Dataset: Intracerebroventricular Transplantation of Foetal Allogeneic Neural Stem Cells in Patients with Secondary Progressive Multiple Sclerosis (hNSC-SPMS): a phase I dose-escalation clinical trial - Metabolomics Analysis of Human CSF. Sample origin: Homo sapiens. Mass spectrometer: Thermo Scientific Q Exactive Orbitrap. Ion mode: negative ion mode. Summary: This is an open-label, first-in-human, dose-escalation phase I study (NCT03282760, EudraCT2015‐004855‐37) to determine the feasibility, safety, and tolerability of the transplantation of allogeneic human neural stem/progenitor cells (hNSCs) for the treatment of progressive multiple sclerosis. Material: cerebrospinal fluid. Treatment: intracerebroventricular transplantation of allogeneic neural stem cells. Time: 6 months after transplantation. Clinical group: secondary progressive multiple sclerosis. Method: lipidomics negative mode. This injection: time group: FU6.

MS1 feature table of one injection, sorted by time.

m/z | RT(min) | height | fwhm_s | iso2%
430.6869 | 1.45 | 4.1e4 | 6 | -
227.1653 | 1.45 | 3.3e4 | 9 | -
400.9451 | 1.45 | 2.3e4 | 5 | -
136.0755 | 1.45 | 1.4e4 | 5 | -
321.0620 | 1.45 | 1.1e5 | 6 | -
283.0856 | 1.45 | 1.1e5 | 7 | -
335.5711 | 1.45 | 9.9e4 | 6 | -
221.0484 | 1.45 | 9.0e4 | 6 | -
243.0354 | 1.45 | 7.3e4 | 4 | -
158.0812 | 1.45 | 3.4e4 | 3 | -
286.0653 | 1.45 | 3.4e4 | 2 | -
143.0701 | 1.45 | 3.2e4 | 13 | -
422.8509 | 1.45 | 2.7e4 | 6 | -
403.0532 | 1.45 | 2.6e4 | 5 | -
394.9460 | 1.45 | 2.5e4 | 5 | -
156.0656 | 1.45 | 2.0e4 | 28 | -
238.6773 | 1.46 | 6.4e4 | 5 | -
148.0756 | 1.46 | 5.9e4 | 11 | -
222.3163 | 1.46 | 4.7e4 | 4 | -
255.1960 | 1.46 | 4.4e4 | 7 | -
583.2566 | 1.46 | 4.1e4 | 4 | -
152.9670 | 1.46 | 2.5e4 | 5 | -
192.9805 | 1.46 | 3.8e4 | 6 | -
373.0627 | 1.46 | 3.5e4 | 3 | -
395.2441 | 1.46 | 3.5e4 | 5 | -
222.9330 | 1.47 | 9.5e4 | 8 | -
140.0705 | 1.47 | 8.3e4 | 6 | -
193.0977 | 1.47 | 6.0e4 | 102 | -
150.0113 | 1.47 | 3.7e4 | 6 | -
191.9830 | 1.47 | 3.6e4 | 7 | -
177.0661 | 1.47 | 1.9e4 | 20 | -
145.0758 | 1.48 | 1.6e4 | 10 | -
144.0554 | 1.48 | 1.5e4 | 7 | -
150.0118 | 1.49 | 3.1e4 | 17 | -
174.0010 | 1.49 | 1.8e4 | 5 | -
183.0767 | 1.49 | 1.7e4 | 32 | -
223.6769 | 1.49 | 7.1e4 | 6 | -
224.6709 | 1.49 | 4.0e4 | 5 | -
185.1175 | 1.49 | 3.7e4 | 34 | -
499.0905 | 1.49 | 2.9e4 | 5 | -
232.1092 | 1.49 | 2.2e4 | 8 | -
127.0500 | 1.49 | 2.1e4 | 11 | -
179.0560 | 1.49 | 1.9e4 | 16 | -
157.0507 | 1.49 | 1.4e4 | 6 | -
168.0018 | 1.49 | 1.3e4 | 2 | -
142.0191 | 1.49 | 1.2e4 | 21 | -
223.3804 | 1.50 | 1.0e5 | 2 | -
137.0708 | 1.50 | 9.6e4 | 3 | -
210.1243 | 1.50 | 4.3e4 | 77 | -
224.1402 | 1.50 | 3.6e4 | 44 | -
189.1025 | 1.50 | 2.1e4 | 44 | -
182.1177 | 1.50 | 1.7e4 | 14 | -
223.1190 | 1.51 | 1.1e5 | 4 | -
146.9648 | 1.51 | 7.1e4 | 9 | -
228.1237 | 1.51 | 2.5e4 | 43 | -
158.8920 | 1.51 | 2.0e4 | 6 | -
216.1137 | 1.51 | 1.9e4 | 8 | -
191.1181 | 1.51 | 1.6e4 | 4 | -
397.9451 | 1.51 | 1.3e4 | 2 | -
146.0813 | 1.51 | 1.2e4 | 4 | -
189.0774 | 1.52 | 1.4e4 | 20 | -
130.0860 | 1.52 | 1.1e4 | 3 | -
148.0505 | 1.52 | 2.4e4 | 5 | -
250.1194 | 1.52 | 2.3e4 | 24 | -
308.1617 | 1.52 | 2.0e4 | 6 | -
179.0929 | 1.52 | 2.0e4 | 15 | -
195.0771 | 1.52 | 1.6e4 | 17 | -
192.1022 | 1.52 | 1.4e4 | 29 | -
497.1673 | 1.52 | 1.1e4 | 5 | -
150.0662 | 1.53 | 1.0e5 | 42 | -
169.0973 | 1.53 | 5.8e4 | 59 | -
212.1034 | 1.53 | 3.5e4 | 16 | -
127.0864 | 1.53 | 2.4e4 | 42 | -
288.1816 | 1.53 | 2.2e4 | 5 | -
235.1199 | 1.53 | 2.0e4 | 27 | -
126.0547 | 1.53 | 1.6e4 | 17 | -
128.0339 | 1.53 | 1.1e4 | 3 | -
138.0912 | 1.53 | 1.1e4 | 4 | -
151.0502 | 1.53 | 3.2e4 | 35 | -
227.1074 | 1.53 | 1.6e4 | 8 | -
305.0230 | 1.53 | 1.4e4 | 8 | -
191.1074 | 1.53 | 1.3e4 | 6 | -
171.0767 | 1.53 | 1.3e4 | 5 | -
214.1085 | 1.53 | 1.2e4 | 7 | -
237.1360 | 1.53 | 1.2e4 | 9 | -
263.1516 | 1.54 | 1.8e4 | 27 | -
294.1824 | 1.54 | 1.7e4 | 14 | -
166.0612 | 1.54 | 1.7e4 | 2 | -
187.0869 | 1.54 | 1.6e4 | 7 | -
297.1821 | 1.54 | 1.4e4 | 12 | -
429.3008 | 1.55 | 4.6e4 | 3 | -
139.0501 | 1.55 | 1.0e4 | 19 | -
225.1495 | 1.55 | 1.0e4 | 4 | -
173.0923 | 1.55 | 9.7e3 | 2 | -
183.1020 | 1.55 | 9.1e3 | 6 | -
159.0666 | 1.55 | 8.6e3 | 6 | -
238.6758 | 1.55 | 3.0e4 | 4 | -
275.1514 | 1.55 | 1.7e4 | 18 | -
215.0929 | 1.55 | 1.6e4 | 26 | -
184.0094 | 1.55 | 1.1e4 | 14 | -
168.0768 | 1.56 | 1.3e4 | 16 | -
202.1441 | 1.56 | 1.2e4 | 13 | -
292.1669 | 1.56 | 1.1e4 | 4 | -
238.8704 | 1.56 | 8.3e3 | 6 | -
164.0820 | 1.57 | 7.2e4 | 42 | -
217.1088 | 1.57 | 1.9e4 | 38 | -
361.0448 | 1.57 | 1.7e4 | 2 | -
255.1716 | 1.57 | 1.6e4 | 32 | -
135.0440 | 1.57 | 1.2e4 | 15 | -
228.9658 | 1.57 | 1.1e4 | 6 | -
134.0460 | 1.57 | 1.0e4 | 10 | -
198.0764 | 1.57 | 1.0e4 | 9 | -
270.1545 | 1.57 | 9.4e3 | 3 | -
189.1239 | 1.57 | 8.9e3 | 2 | -
149.0597 | 1.57 | 8.7e3 | 7 | -
196.1084 | 1.58 | 1.8e4 | 29 | -
263.1402 | 1.58 | 1.5e4 | 20 | -
238.8918 | 1.58 | 1.3e4 | 12 | -
217.0982 | 1.58 | 1.1e4 | 9 | -
136.0504 | 1.58 | 9.7e3 | 4 | -
146.0235 | 1.58 | 8.6e3 | 5 | -
226.0066 | 1.58 | 4.6e4 | 13 | -
376.0247 | 1.58 | 9.6e3 | 4 | -
284.9912 | 1.58 | 9.3e3 | 6 | -
243.1715 | 1.58 | 8.9e3 | 3 | -
237.1609 | 1.58 | 7.9e3 | 2 | -
303.0028 | 1.59 | 1.3e4 | 4 | -
183.1382 | 1.59 | 8.9e3 | 6 | -
315.1921 | 1.59 | 8.3e3 | 6 | -
209.0928 | 1.60 | 1.8e4 | 28 | -
523.0810 | 1.60 | 1.1e4 | 8 | -
374.9922 | 1.60 | 1.0e4 | 4 | -
199.0974 | 1.60 | 8.7e3 | 4 | -
179.0704 | 1.60 | 1.0e4 | 6 | -
131.0602 | 1.61 | 1.6e4 | 31 | -
247.1447 | 1.61 | 1.1e4 | 4 | -
218.0936 | 1.61 | 1.0e4 | 7 | -
247.1201 | 1.61 | 9.3e3 | 6 | -
159.0554 | 1.62 | 1.5e4 | 10 | -
268.1666 | 1.62 | 1.1e4 | 9 | -
232.1554 | 1.62 | 1.0e4 | 9 | -
208.0972 | 1.62 | 9.3e3 | 3 | -
225.3771 | 1.62 | 9.1e3 | 3 | -
173.0923 | 1.62 | 8.5e3 | 3 | -
222.6785 | 1.63 | 7.0e4 | 3 | -
224.3776 | 1.63 | 1.1e4 | 2 | -
223.6765 | 1.63 | 1.1e4 | 2 | -
201.3224 | 1.63 | 1.0e4 | 3 | -
229.1439 | 1.63 | 9.6e3 | 2 | -
129.0544 | 1.63 | 8.4e3 | 9 | -
432.0327 | 1.63 | 1.2e4 | 2 | -
138.0742 | 1.63 | 9.0e3 | 5 | -
153.1023 | 1.64 | 7.1e4 | 54 | -
391.2857 | 1.64 | 9.8e3 | 3 | -
177.9674 | 1.64 | 9.0e3 | 9 | -
245.1294 | 1.64 | 9.0e3 | 3 | -
222.6836 | 1.65 | 3.0e4 | 2 | -
299.6212 | 1.65 | 1.0e4 | 3 | -
237.9925 | 1.65 | 9.8e3 | 10 | -
224.1479 | 1.65 | 7.9e3 | 3 | -
345.0685 | 1.66 | 1.5e4 | 2 | -
231.1346 | 1.66 | 2.0e4 | 41 | -
249.1241 | 1.66 | 1.3e4 | 7 | -
178.0866 | 1.66 | 1.2e4 | 9 | -
214.0980 | 1.66 | 9.6e3 | 9 | -
277.1562 | 1.67 | 1.4e4 | 11 | -
252.1352 | 1.67 | 1.3e4 | 15 | -
238.1446 | 1.67 | 1.2e4 | 10 | -
281.0159 | 1.67 | 1.1e4 | 5 | -
292.1672 | 1.67 | 1.1e4 | 4 | -
240.1606 | 1.67 | 1.1e4 | 4 | -
264.1819 | 1.67 | 1.0e4 | 10 | -
395.0689 | 1.68 | 7.9e4 | 5 | -
332.0521 | 1.68 | 6.7e4 | 5 | -
301.0482 | 1.68 | 2.5e4 | 4 | -
241.0026 | 1.68 | 2.2e4 | 4 | -
202.1078 | 1.68 | 1.4e4 | 14 | -
218.9987 | 1.68 | 1.0e4 | 3 | -
197.1175 | 1.68 | 9.2e3 | 6 | -
317.0716 | 1.68 | 7.2e4 | 4 | -
316.0571 | 1.68 | 6.6e4 | 19 | -
333.0491 | 1.68 | 4.4e4 | 5 | -
351.0520 | 1.68 | 1.6e4 | 5 | -
219.0072 | 1.68 | 1.5e4 | 32 | -
241.1192 | 1.68 | 1.5e4 | 27 | -
142.0862 | 1.68 | 1.2e4 | 29 | -
257.1756 | 1.68 | 1.2e4 | 7 | -
152.9671 | 1.68 | 1.2e4 | 8 | -
367.0292 | 1.68 | 1.1e4 | 4 | -
158.8578 | 1.68 | 1.1e4 | 4 | -
282.1464 | 1.68 | 9.9e3 | 6 | -
301.0406 | 1.69 | 5.6e4 | 4 | -
173.0243 | 1.69 | 3.8e4 | 4 | -
349.0554 | 1.69 | 3.0e4 | 4 | -
367.2130 | 1.69 | 2.7e4 | 3 | -
313.6572 | 1.69 | 2.3e4 | 4 | -
297.5819 | 1.69 | 2.1e4 | 2 | -
144.1018 | 1.69 | 1.8e4 | 45 | -
312.4972 | 1.69 | 1.7e4 | 4 | -
276.1715 | 1.69 | 1.4e4 | 25 | -
